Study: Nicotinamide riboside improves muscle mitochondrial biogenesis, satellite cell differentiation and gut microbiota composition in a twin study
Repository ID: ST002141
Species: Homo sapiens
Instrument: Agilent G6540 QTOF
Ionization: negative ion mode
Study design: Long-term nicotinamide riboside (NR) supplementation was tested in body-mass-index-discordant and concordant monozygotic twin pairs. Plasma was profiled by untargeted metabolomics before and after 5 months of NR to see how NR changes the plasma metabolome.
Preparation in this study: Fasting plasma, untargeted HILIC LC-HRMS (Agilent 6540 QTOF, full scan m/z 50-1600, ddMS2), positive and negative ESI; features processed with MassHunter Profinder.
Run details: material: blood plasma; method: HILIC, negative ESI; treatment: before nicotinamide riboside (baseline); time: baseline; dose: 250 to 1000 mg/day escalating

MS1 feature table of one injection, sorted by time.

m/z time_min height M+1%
781.000 1.50 1.6e3 -
548.218 1.50 1.6e3 -
911.003 1.50 1.3e3 -
905.001 1.50 1.2e3 -
574.995 1.51 1.8e3 -
839.001 1.51 1.6e3 -
254.991 1.51 1.6e3 -
80.917 1.51 1.4e3 -
78.919 1.51 1.4e3 -
1053.000 1.51 1.3e3 -
919.002 1.51 1.2e3 -
580.992 1.52 1.9e3 -
613.000 1.52 1.8e3 -
758.999 1.52 1.6e3 -
897.003 1.52 1.5e3 -
906.998 1.52 1.4e3 -
222.765 1.52 1.4e3 -
883.003 1.52 1.3e3 -
224.763 1.52 1.3e3 -
310.992 1.52 1.2e3 -
1011.003 1.52 1.2e3 -
464.994 1.53 2.1e3 -
684.997 1.53 1.6e3 -
833.000 1.53 1.3e3 -
1015.006 1.53 1.2e3 -
753.005 1.53 1.1e3 -
478.994 1.54 1.9e3 -
284.996 1.54 1.3e3 -
808.998 1.54 1.3e3 -
961.004 1.54 1.2e3 -
944.998 1.54 1.2e3 -
672.995 1.55 1.9e3 -
895.004 1.55 1.5e3 -
278.994 1.56 1.3e3 -
234.984 1.56 1.2e3 -
328.991 1.57 1.6e3 -
947.002 1.57 1.3e3 -
246.999 1.57 1.3e3 -
208.985 1.57 1.1e3 -
404.990 1.58 1.9e3 -
194.103 1.58 1.8e3 -
281.034 1.58 1.4e3 -
272.994 1.58 1.3e3 -
344.986 1.59 2.1e3 -
316.990 1.59 2.0e3 -
338.991 1.59 2.0e3 -
646.994 1.59 1.5e3 -
702.999 1.59 1.5e3 -
412.992 1.60 1.7e3 -
524.277 1.60 1.4e3 -
398.995 1.61 1.8e3 -
304.988 1.61 1.6e3 -
943.003 1.61 1.3e3 -
885.003 1.61 1.3e3 -
332.993 1.61 1.2e3 -
354.988 1.62 2.1e3 -
618.998 1.62 2.1e3 -
484.992 1.62 2.0e3 -
580.996 1.62 1.8e3 -
392.992 1.62 1.7e3 -
854.999 1.62 1.2e3 -
550.997 1.63 1.9e3 -
534.997 1.63 1.8e3 -
843.002 1.63 1.6e3 -
540.993 1.64 2.0e3 -
588.995 1.64 1.8e3 -
696.993 1.65 1.5e3 -
240.988 1.65 1.5e3 -
288.995 1.66 1.9e3 -
404.994 1.66 1.8e3 -
354.996 1.66 1.7e3 -
592.995 1.66 1.6e3 -
284.991 1.66 1.3e3 -
278.989 1.66 1.3e3 -
918.999 1.66 1.2e3 -
444.989 1.67 1.9e3 -
752.997 1.67 1.6e3 -
821.000 1.67 1.6e3 -
836.993 1.67 1.1e3 -
330.989 1.69 1.7e3 -
770.996 1.69 1.4e3 -
823.003 1.69 1.4e3 -
827.005 1.70 1.6e3 -
720.998 1.70 1.3e3 -
542.993 1.71 1.6e3 -
747.004 1.71 1.6e3 -
258.997 1.73 1.9e3 -
404.996 1.73 1.8e3 -
476.279 1.74 1.9e3 -
320.995 1.74 1.7e3 -
466.988 1.75 1.6e3 -
236.981 1.75 1.4e3 -
392.987 1.76 1.8e3 -
492.992 1.76 1.5e3 -
274.994 1.76 1.5e3 -
304.995 1.76 1.3e3 -
1055.009 1.76 1.2e3 -
428.989 1.77 1.7e3 -
320.989 1.77 1.5e3 -
847.001 1.77 1.4e3 -
844.999 1.77 1.3e3 -
917.002 1.77 1.2e3 -
476.993 1.78 1.9e3 -
702.992 1.78 1.3e3 -
328.995 1.79 1.2e3 -
526.994 1.81 1.9e3 -
428.992 1.81 1.8e3 -
288.991 1.81 1.6e3 -
290.993 1.81 1.5e3 -
352.990 1.83 2.1e3 -
274.989 1.83 1.8e3 -
813.000 1.83 1.3e3 -
900.997 1.83 1.2e3 -
259.001 1.84 1.9e3 -
278.990 1.84 1.8e3 -
446.989 1.84 1.4e3 -
197.068 1.84 1.4e3 -
364.992 1.85 1.9e3 -
877.001 1.85 1.5e3 -
494.997 1.85 1.5e3 -
833.002 1.85 1.3e3 -
652.999 1.86 1.8e3 -
686.997 1.86 1.6e3 -
925.002 1.86 1.6e3 -
794.999 1.86 1.5e3 -
412.990 1.87 2.0e3 -
616.995 1.87 1.9e3 -
704.997 1.87 1.9e3 -
386.993 1.87 1.7e3 -
546.991 1.87 1.6e3 -
947.006 1.87 1.3e3 -
388.993 1.88 2.0e3 -
550.991 1.88 2.0e3 -
448.990 1.88 2.0e3 -
789.000 1.88 1.7e3 -
688.997 1.88 1.7e3 -
692.998 1.88 1.6e3 -
266.991 1.88 1.4e3 -
851.001 1.88 1.4e3 -
252.991 1.88 1.3e3 -
808.990 1.88 1.2e3 -
662.998 1.89 2.1e3 -
734.998 1.89 1.8e3 -
398.993 1.89 1.7e3 -
568.995 1.89 1.6e3 -
330.990 1.89 1.5e3 -
654.990 1.89 1.5e3 -
721.006 1.89 1.4e3 -
899.001 1.89 1.2e3 -
1009.006 1.89 1.2e3 -
222.984 1.89 1.2e3 -
492.992 1.90 1.9e3 -
380.993 1.90 1.7e3 -
716.997 1.90 1.4e3 -
872.998 1.90 1.2e3 -
322.990 1.91 2.0e3 -
540.988 1.91 1.8e3 -
640.992 1.91 1.7e3 -
771.002 1.91 1.7e3 -
240.991 1.91 1.7e3 -
246.984 1.91 1.4e3 -
498.263 1.91 1.4e3 -
921.004 1.91 1.3e3 -
805.001 1.91 1.3e3 -
528.994 1.92 2.1e3 -
496.989 1.92 1.8e3 -
896.993 1.92 1.2e3 -
468.993 1.93 2.0e3 -
406.988 1.93 1.7e3 -
746.999 1.93 1.6e3 -
695.002 1.93 1.6e3 -
286.988 1.93 1.6e3 -
737.004 1.93 1.4e3 -
929.005 1.94 1.3e3 -
849.000 1.94 1.3e3 -
254.989 1.95 1.7e3 -
812.997 1.95 1.3e3 -
480.995 1.96 2.0e3 -
292.988 1.96 1.9e3 -
935.005 1.96 1.2e3 -
959.004 1.96 1.2e3 -
316.991 1.97 2.0e3 -
310.993 1.97 1.5e3 -
660.993 1.97 1.4e3 -
1003.004 1.97 1.2e3 -
344.986 1.99 2.1e3 -
226.992 1.99 2.1e3 -
578.999 1.99 1.8e3 -
250.994 1.99 1.6e3 -
779.000 1.99 1.6e3 -
867.002 1.99 1.3e3 -
811.006 2.00 1.3e3 -
1001.004 2.00 1.2e3 -
176.999 2.00 1.2e3 -
863.000 2.01 1.3e3 -
919.003 2.01 1.3e3 -
420.997 2.02 2.0e3 -
280.990 2.02 1.2e3 -
512.994 2.03 2.0e3 -
550.994 2.03 1.8e3 -
568.989 2.03 1.8e3 -
654.996 2.03 1.7e3 -
744.999 2.03 1.7e3 -
181.037 2.03 1.4e3 -
252.990 2.03 1.2e3 -
388.990 2.04 2.1e3 -
92.007 2.04 1.6e3 -
464.996 2.05 2.0e3 -
478.988 2.05 1.4e3 -
963.002 2.05 1.2e3 -
606.994 2.06 1.7e3 -
272.998 2.06 1.3e3 -
944.995 2.06 1.2e3 -
246.982 2.06 1.2e3 -
465.001 2.07 2.0e3 -
484.996 2.08 1.6e3 -
652.994 2.08 1.6e3 -
360.987 2.08 1.3e3 -
256.986 2.09 2.1e3 -
734.997 2.09 1.6e3 -
913.001 2.09 1.2e3 -
290.989 2.10 1.9e3 -
240.993 2.10 1.8e3 -
378.995 2.10 1.8e3 -
791.001 2.10 1.5e3 -
341.000 2.11 1.9e3 -
444.995 2.11 1.8e3 -
484.990 2.12 2.1e3 -
298.992 2.12 1.2e3 -
240.987 2.12 1.2e3 -
907.004 2.12 1.2e3 -
452.996 2.13 1.9e3 -
280.987 2.14 1.7e3 -
716.996 2.14 1.5e3 -
822.998 2.14 1.4e3 -
865.001 2.14 1.3e3 -
282.994 2.14 1.3e3 -
809.001 2.14 1.2e3 -
226.994 2.15 1.9e3 -
322.994 2.15 1.8e3 -
266.995 2.15 1.3e3 -
372.991 2.16 2.1e3 -
482.993 2.16 2.0e3 -
538.992 2.16 1.9e3 -
334.990 2.16 1.9e3 -
646.994 2.16 1.4e3 -
854.996 2.16 1.3e3 -
590.993 2.17 1.8e3 -
394.990 2.18 2.0e3 -
306.996 2.18 1.8e3 -
516.996 2.18 1.6e3 -
847.001 2.18 1.5e3 -
330.990 2.18 1.2e3 -
759.007 2.18 1.2e3 -
780.997 2.19 1.4e3 -
328.990 2.19 1.3e3 -
296.996 2.20 1.9e3 -
640.994 2.20 1.6e3 -
290.995 2.20 1.6e3 -
364.993 2.20 1.4e3 -
899.002 2.20 1.3e3 -
809.004 2.20 1.3e3 -
784.990 2.20 1.1e3 -
420.998 2.21 2.0e3 -
506.992 2.22 2.0e3 -
949.004 2.22 1.2e3 -
320.992 2.23 2.0e3 -
444.990 2.23 1.8e3 -
765.000 2.23 1.5e3 -
558.996 2.23 1.4e3 -
442.997 2.23 1.4e3 -
891.002 2.23 1.3e3 -
801.000 2.23 1.3e3 -
560.995 2.24 1.7e3 -
498.995 2.25 2.0e3 -
720.997 2.25 1.4e3 -
316.989 2.26 1.7e3 -
692.999 2.26 1.6e3 -
542.999 2.26 1.5e3 -
881.000 2.26 1.3e3 -
819.000 2.26 1.3e3 -
895.008 2.26 1.2e3 -
456.992 2.27 2.0e3 -
240.990 2.27 1.6e3 -
288.995 2.27 1.5e3 -
236.982 2.27 1.2e3 -
452.991 2.28 1.9e3 -
534.994 2.28 1.8e3 -
312.992 2.28 1.7e3 -
578.994 2.28 1.7e3 -
526.988 2.29 1.7e3 -
230.989 2.29 1.6e3 -
811.004 2.29 1.3e3 -
947.000 2.29 1.2e3 -
554.995 2.30 2.0e3 -
576.995 2.30 1.9e3 -
823.009 2.30 1.2e3 -
283.001 2.30 1.2e3 -
436.994 2.31 2.0e3 -
410.992 2.31 1.8e3 -
683.003 2.31 1.6e3 -
610.997 2.31 1.5e3 -
674.992 2.31 1.2e3 -
400.996 2.32 1.8e3 -
480.987 2.32 1.5e3 -
829.004 2.32 1.4e3 -
320.994 2.33 2.0e3 -
664.997 2.33 1.7e3 -
572.992 2.33 1.5e3 -
352.986 2.33 1.5e3 -
944.997 2.33 1.2e3 -
192.989 2.33 1.2e3 -
833.007 2.33 1.2e3 -
442.991 2.34 1.7e3 -
248.962 2.34 1.6e3 -
827.001 2.34 1.4e3 -
238.995 2.34 1.4e3 -
808.996 2.35 1.5e3 -
322.990 2.35 1.4e3 -
372.995 2.36 1.9e3 -
835.000 2.36 1.3e3 -
840.994 2.36 1.2e3 -
563.001 2.37 1.6e3 -
786.998 2.37 1.4e3 -
286.983 2.38 1.7e3 -
348.996 2.38 1.6e3 -
518.990 2.38 1.6e3 -
581.000 2.38 1.5e3 -
1043.006 2.38 1.2e3 -
460.991 2.39 1.7e3 -
822.998 2.39 1.5e3 -
274.987 2.39 1.5e3 -
915.005 2.39 1.2e3 -
612.995 2.40 1.6e3 -
366.987 2.40 1.6e3 -
344.990 2.40 1.5e3 -
909.002 2.40 1.3e3 -
372.991 2.41 1.8e3 -
770.998 2.41 1.4e3 -
266.992 2.41 1.3e3 -
508.992 2.42 2.0e3 -
580.994 2.42 1.9e3 -
602.995 2.42 1.8e3 -
236.980 2.42 1.5e3 -
738.994 2.42 1.3e3 -
356.988 2.43 2.1e3 -
294.988 2.43 1.9e3 -
330.985 2.43 1.3e3 -
496.995 2.44 1.7e3 -
478.993 2.44 1.7e3 -
787.006 2.44 1.3e3 -
192.991 2.44 1.2e3 -
296.993 2.45 1.5e3 -
556.998 2.45 1.5e3 -
252.989 2.45 1.4e3 -
911.001 2.45 1.3e3 -
1051.001 2.45 1.2e3 -
394.992 2.46 2.1e3 -
354.989 2.46 1.9e3 -
598.995 2.46 1.7e3 -
404.999 2.46 1.7e3 -
733.000 2.46 1.5e3 -
961.001 2.46 1.2e3 -
306.995 2.47 1.7e3 -
592.996 2.47 1.6e3 -
290.995 2.47 1.5e3 -
640.997 2.47 1.5e3 -
762.998 2.47 1.3e3 -
342.987 2.48 2.0e3 -
600.999 2.48 1.9e3 -
334.988 2.48 1.9e3 -
736.997 2.48 1.7e3 -
655.000 2.48 1.6e3 -
836.999 2.48 1.5e3 -
722.997 2.48 1.5e3 -
310.992 2.48 1.3e3 -
933.005 2.48 1.2e3 -
564.995 2.49 2.1e3 -
438.993 2.49 2.1e3 -
426.988 2.49 2.1e3 -
296.996 2.49 2.0e3 -
292.988 2.49 2.0e3 -
448.995 2.49 2.0e3 -
550.994 2.49 1.9e3 -
562.995 2.49 1.9e3 -
354.990 2.49 1.8e3 -
678.998 2.49 1.8e3 -
332.996 2.49 1.8e3 -
434.998 2.49 1.7e3 -
256.987 2.49 1.7e3 -
683.004 2.49 1.6e3 -
274.994 2.49 1.6e3 -
360.992 2.49 1.5e3 -
833.000 2.49 1.4e3 -
288.993 2.49 1.4e3 -
330.995 2.49 1.3e3 -
804.998 2.49 1.3e3 -
248.997 2.49 1.2e3 -
901.004 2.49 1.2e3 -
927.002 2.49 1.2e3 -
